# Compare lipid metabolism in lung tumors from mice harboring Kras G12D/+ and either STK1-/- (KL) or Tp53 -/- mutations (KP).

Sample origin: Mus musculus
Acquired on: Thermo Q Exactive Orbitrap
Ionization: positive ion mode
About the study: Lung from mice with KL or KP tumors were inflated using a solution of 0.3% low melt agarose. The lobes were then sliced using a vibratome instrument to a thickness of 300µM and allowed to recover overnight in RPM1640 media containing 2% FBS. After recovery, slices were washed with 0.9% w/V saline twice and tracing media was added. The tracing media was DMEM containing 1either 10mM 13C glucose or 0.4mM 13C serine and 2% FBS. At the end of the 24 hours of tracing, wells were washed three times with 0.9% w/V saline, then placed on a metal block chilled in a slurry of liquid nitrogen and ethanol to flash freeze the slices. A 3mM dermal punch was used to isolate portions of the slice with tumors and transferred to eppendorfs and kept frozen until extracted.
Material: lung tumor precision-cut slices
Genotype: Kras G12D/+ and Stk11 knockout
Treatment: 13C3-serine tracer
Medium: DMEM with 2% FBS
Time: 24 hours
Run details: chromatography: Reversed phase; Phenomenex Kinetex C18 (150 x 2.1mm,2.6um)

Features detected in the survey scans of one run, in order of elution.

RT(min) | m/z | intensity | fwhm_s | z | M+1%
13.89 | 914.660 | 9.0e5 | 7 | 1 | 56
13.89 | 864.707 | 6.7e5 | 13 | 1 | 87
13.89 | 641.490 | 2.1e6 | 6 | 1 | 48
13.89 | 654.618 | 2.0e6 | 7 | 1 | 41
13.89 | 1029.792 | 1.6e6 | 7 | 1 | 38
13.89 | 618.609 | 7.6e5 | 11 | - | -
13.90 | 951.802 | 7.0e6 | 20 | - | -
13.90 | 676.550 | 6.2e6 | 6 | 1 | 48
13.90 | 630.618 | 4.7e6 | 10 | 1 | 42
13.90 | 781.702 | 6.5e5 | 9 | - | -
13.91 | 878.759 | 2.8e6 | 15 | - | -
13.91 | 918.736 | 7.9e5 | 9 | - | -
13.91 | 760.743 | 7.6e5 | 9 | - | -
13.91 | 900.647 | 6.0e5 | 7 | - | -
13.92 | 611.540 | 4.8e6 | 6 | 1 | 43
13.92 | 955.754 | 1.6e6 | 13 | - | -
13.92 | 752.716 | 1.5e6 | 10 | - | -
13.92 | 738.603 | 1.2e6 | 8 | 1 | 53
13.92 | 675.531 | 1.1e6 | 5 | 1 | 37
13.92 | 765.759 | 6.6e5 | 10 | 1 | 63
13.93 | 740.676 | 5.3e6 | 10 | 1 | 49
13.93 | 600.556 | 5.2e6 | 5 | 1 | 41
13.93 | 726.566 | 3.5e6 | 7 | 1 | 49
13.93 | 761.746 | 1.0e6 | 9 | 1 | 69
13.93 | 659.501 | 9.5e5 | 7 | - | -
13.93 | 667.506 | 5.9e5 | 3 | - | -
13.94 | 565.519 | 6.7e6 | 6 | 1 | 46
13.94 | 879.762 | 1.8e6 | 14 | - | -
13.94 | 757.733 | 1.4e6 | 10 | 1 | 66
13.94 | 774.637 | 8.0e5 | 11 | - | -
13.94 | 657.564 | 6.6e5 | 19 | - | -
13.95 | 747.699 | 3.0e6 | 9 | 1 | 59
13.95 | 621.546 | 2.4e6 | 11 | 1 | 51
13.95 | 954.751 | 2.2e6 | 16 | - | -
13.95 | 753.719 | 2.0e6 | 10 | 1 | 62
13.95 | 951.741 | 1.9e6 | 15 | 1 | 58
13.95 | 800.698 | 8.5e5 | 5 | - | -
13.95 | 605.512 | 7.6e5 | 6 | - | -
13.95 | 956.757 | 6.6e5 | 12 | - | -
13.95 | 988.768 | 6.3e5 | 5 | - | -
13.95 | 999.811 | 3.4e6 | 16 | 1 | 70
13.95 | 751.713 | 2.5e6 | 10 | - | -
13.95 | 558.545 | 1.1e6 | 5 | 1 | 41
13.95 | 614.535 | 7.0e5 | 9 | - | -
13.96 | 996.801 | 3.4e6 | 15 | 1 | 68
13.96 | 942.694 | 2.4e6 | 7 | 1 | 68
13.96 | 742.682 | 1.6e6 | 11 | - | -
13.96 | 657.506 | 1.0e6 | 6 | - | -
13.96 | 810.636 | 8.9e5 | 4 | 1 | 58
13.97 | 843.721 | 3.4e6 | 9 | 1 | 46
13.97 | 758.605 | 2.9e6 | 8 | 1 | 52
13.97 | 952.805 | 2.0e6 | 18 | 1 | 29
13.97 | 541.519 | 1.6e6 | 5 | 1 | 42
13.97 | 632.624 | 8.7e5 | 4 | - | -
13.97 | 617.491 | 5.9e5 | 5 | - | -
13.97 | 880.765 | 5.5e5 | 18 | - | -
13.98 | 523.508 | 2.3e6 | 5 | 1 | 41
13.98 | 970.724 | 8.4e5 | 13 | - | -
13.98 | 953.747 | 5.6e5 | 17 | - | -
13.99 | 616.602 | 5.5e6 | 14 | 1 | 46
13.99 | 672.617 | 3.0e6 | 5 | 1 | 35
13.99 | 671.614 | 2.9e6 | 6 | - | -
13.99 | 878.728 | 1.8e6 | 10 | - | -
13.99 | 813.547 | 1.1e6 | 27 | - | -
13.99 | 800.653 | 9.9e5 | 9 | 1 | 60
14.00 | 634.613 | 6.6e6 | 13 | 1 | 48
14.00 | 670.610 | 3.8e6 | 5 | - | -
14.00 | 830.663 | 9.8e5 | 11 | - | -
14.00 | 715.606 | 8.2e5 | 9 | - | -
14.00 | 644.597 | 7.1e5 | 4 | - | -
14.01 | 776.652 | 2.8e6 | 7 | 1 | 42
14.01 | 693.542 | 1.1e6 | 6 | - | -
14.02 | 671.560 | 2.0e6 | 6 | 1 | 51
14.02 | 852.683 | 1.2e6 | 15 | 1 | 61
14.02 | 891.833 | 5.6e5 | 10 | - | -
14.02 | 876.647 | 1.9e6 | 6 | 1 | 54
14.02 | 885.813 | 1.3e6 | 13 | 1 | 82
14.02 | 684.650 | 1.3e6 | 6 | 1 | 52
14.02 | 692.654 | 9.0e5 | 6 | 1 | 68
14.03 | 615.579 | 1.0e6 | 8 | - | -
14.03 | 694.546 | 5.6e5 | 7 | - | -
14.03 | 793.570 | 5.6e5 | 21 | - | -
14.04 | 879.731 | 7.0e5 | 9 | - | -
14.04 | 760.619 | 6.5e5 | 12 | 1 | 68
14.05 | 702.566 | 5.6e6 | 5 | 1 | 51
14.05 | 880.735 | 3.3e6 | 11 | 1 | 58
14.05 | 877.725 | 3.1e6 | 11 | - | -
14.05 | 632.634 | 3.0e6 | 5 | 1 | 57
14.05 | 714.603 | 1.9e6 | 7 | - | -
14.05 | 632.561 | 1.6e6 | 5 | 1 | 29
14.05 | 887.819 | 1.6e6 | 10 | 1 | 75
14.05 | 667.506 | 1.5e6 | 5 | 1 | 48
14.05 | 970.785 | 1.3e6 | 7 | 1 | 77
14.05 | 658.576 | 1.2e6 | 5 | 1 | 60
14.05 | 893.701 | 9.2e5 | 8 | - | -
14.05 | 894.736 | 7.9e5 | 19 | 1 | 51
14.05 | 850.653 | 6.9e5 | 4 | 1 | 56
14.05 | 928.775 | 6.4e5 | 9 | - | -
14.05 | 1646.369 | 5.8e5 | 3 | 1 | 98
14.06 | 918.694 | 5.4e6 | 6 | 1 | 60
14.06 | 664.588 | 4.4e6 | 6 | - | -
14.06 | 837.764 | 3.3e6 | 10 | 1 | 48
14.06 | 834.753 | 2.0e6 | 12 | 1 | 60
14.06 | 626.571 | 1.6e6 | 6 | 1 | 45
14.06 | 896.710 | 1.5e6 | 11 | 1 | 46
14.06 | 636.558 | 1.4e6 | 5 | 1 | 44
14.06 | 883.806 | 1.3e6 | 11 | 1 | 84
14.06 | 776.582 | 1.3e6 | 4 | 1 | 44
14.06 | 881.799 | 9.9e5 | 8 | 1 | 79
14.06 | 825.680 | 8.2e5 | 5 | - | -
14.06 | 893.731 | 8.2e5 | 9 | - | -
14.06 | 630.597 | 7.8e5 | 5 | - | -
14.06 | 642.618 | 7.5e5 | 4 | 1 | 41
14.06 | 784.621 | 7.1e5 | 7 | 1 | 67
14.07 | 773.653 | 6.8e6 | 6 | 1 | 46
14.07 | 802.669 | 3.6e6 | 8 | 1 | 52
14.07 | 660.628 | 1.0e6 | 6 | 1 | 58
14.07 | 610.612 | 9.0e5 | 5 | 1 | 50
14.07 | 728.634 | 7.8e5 | 8 | - | -
14.07 | 832.620 | 6.6e5 | 6 | 1 | 59
14.09 | 978.773 | 1.5e6 | 5 | 1 | 80
14.09 | 704.522 | 9.1e5 | 22 | - | -
14.09 | 904.678 | 6.5e5 | 7 | 1 | 66
14.09 | 591.534 | 1.5e6 | 6 | 1 | 45
14.09 | 595.559 | 6.0e5 | 4 | - | -
14.10 | 1628.381 | 7.5e5 | 5 | - | -
14.10 | 838.711 | 7.4e5 | 4 | 1 | 47
14.11 | 895.696 | 1.5e6 | 9 | - | -
14.11 | 1246.533 | 6.3e5 | 5 | - | -
14.12 | 835.174 | 1.1e6 | 5 | - | -
14.12 | 622.577 | 9.9e5 | 6 | - | -
14.13 | 831.719 | 7.7e5 | 5 | - | -
14.14 | 838.630 | 7.1e5 | 10 | - | -
14.15 | 1652.374 | 9.9e5 | 6 | 1 | 155
14.15 | 830.717 | 9.0e5 | 7 | - | -
14.15 | 654.639 | 6.6e5 | 6 | - | -
14.15 | 874.749 | 6.1e5 | 5 | - | -
14.15 | 1245.028 | 5.8e5 | 8 | 2 | 136
14.15 | 623.580 | 5.6e5 | 6 | - | -
14.16 | 853.655 | 3.5e6 | 8 | 1 | 53
14.16 | 894.693 | 2.4e6 | 10 | - | -
14.16 | 1642.385 | 1.0e6 | 5 | 1 | 70
14.16 | 1550.264 | 9.5e5 | 6 | 1 | 49
14.16 | 1642.886 | 8.3e5 | 6 | - | -
14.16 | 678.566 | 3.6e6 | 9 | 1 | 41
14.17 | 1656.409 | 9.9e5 | 5 | 1 | 134
14.17 | 637.633 | 8.4e5 | 6 | - | -
14.17 | 1067.644 | 7.2e5 | 10 | - | -
14.17 | 838.182 | 6.8e5 | 5 | - | -
14.18 | 638.635 | 1.0e6 | 6 | 1 | 29
14.18 | 636.628 | 1.0e6 | 7 | - | -
14.19 | 752.582 | 7.6e5 | 7 | - | -
14.19 | 826.667 | 6.9e5 | 12 | - | -
14.20 | 587.595 | 6.6e5 | 4 | - | -
14.21 | 803.762 | 1.0e6 | 15 | - | -
14.21 | 1244.219 | 8.9e5 | 4 | 1 | 107
14.21 | 1459.289 | 8.1e5 | 6 | 1 | 105
14.21 | 632.561 | 7.6e5 | 6 | - | -
14.21 | 880.678 | 7.5e5 | 8 | 1 | 62
14.21 | 681.661 | 7.4e5 | 5 | - | -
14.21 | 896.708 | 6.8e5 | 7 | - | -
14.21 | 581.606 | 5.6e5 | 5 | - | -
14.22 | 644.595 | 4.5e6 | 5 | 1 | 47
14.22 | 1004.789 | 2.4e6 | 5 | 1 | 59
14.22 | 823.828 | 1.5e6 | 14 | - | -
14.22 | 586.592 | 9.4e5 | 6 | - | -
14.23 | 809.783 | 2.3e6 | 14 | - | -
14.23 | 647.561 | 1.1e6 | 6 | - | -
14.23 | 833.861 | 7.2e5 | 5 | 1 | 75
14.23 | 1266.201 | 6.6e5 | 4 | 1 | 88
14.23 | 796.739 | 6.7e6 | 15 | 1 | 58
14.23 | 664.587 | 6.4e6 | 6 | 1 | 45
14.23 | 811.790 | 2.8e6 | 15 | 1 | 52
14.23 | 580.602 | 1.4e6 | 4 | - | -
14.23 | 808.780 | 1.3e6 | 14 | - | -
14.23 | 819.814 | 1.2e6 | 8 | 1 | 61
14.23 | 658.576 | 1.0e6 | 6 | 1 | 48
14.23 | 817.807 | 9.2e5 | 10 | 1 | 73
14.23 | 804.765 | 8.9e5 | 15 | - | -
14.23 | 997.806 | 7.6e5 | 4 | - | -
14.23 | 726.543 | 6.2e5 | 6 | - | -
14.23 | 1199.122 | 6.1e5 | 5 | 1 | 101
14.23 | 789.620 | 5.9e5 | 7 | - | -
14.23 | 811.604 | 5.9e5 | 25 | - | -
14.23 | 708.544 | 5.8e5 | 13 | - | -
14.23 | 669.542 | 5.6e5 | 8 | 1 | 48
14.24 | 863.697 | 1.4e6 | 7 | 1 | 56
14.24 | 805.770 | 1.3e6 | 13 | - | -
14.24 | 825.834 | 1.3e6 | 8 | 1 | 51
14.24 | 672.592 | 1.3e6 | 6 | 1 | 44
14.24 | 806.772 | 1.1e6 | 14 | - | -
14.24 | 593.491 | 5.8e5 | 3 | - | -
14.25 | 906.259 | 1.8e6 | 5 | 1 | 70
14.25 | 810.786 | 1.6e6 | 8 | - | -
14.25 | 1292.217 | 1.4e6 | 5 | 1 | 99
14.25 | 824.832 | 7.6e5 | 12 | - | -
14.25 | 1132.044 | 7.0e5 | 3 | 1 | 63
14.26 | 716.634 | 6.4e6 | 16 | - | -
14.26 | 807.776 | 1.8e6 | 13 | - | -
14.26 | 1270.235 | 1.6e6 | 5 | 1 | 108
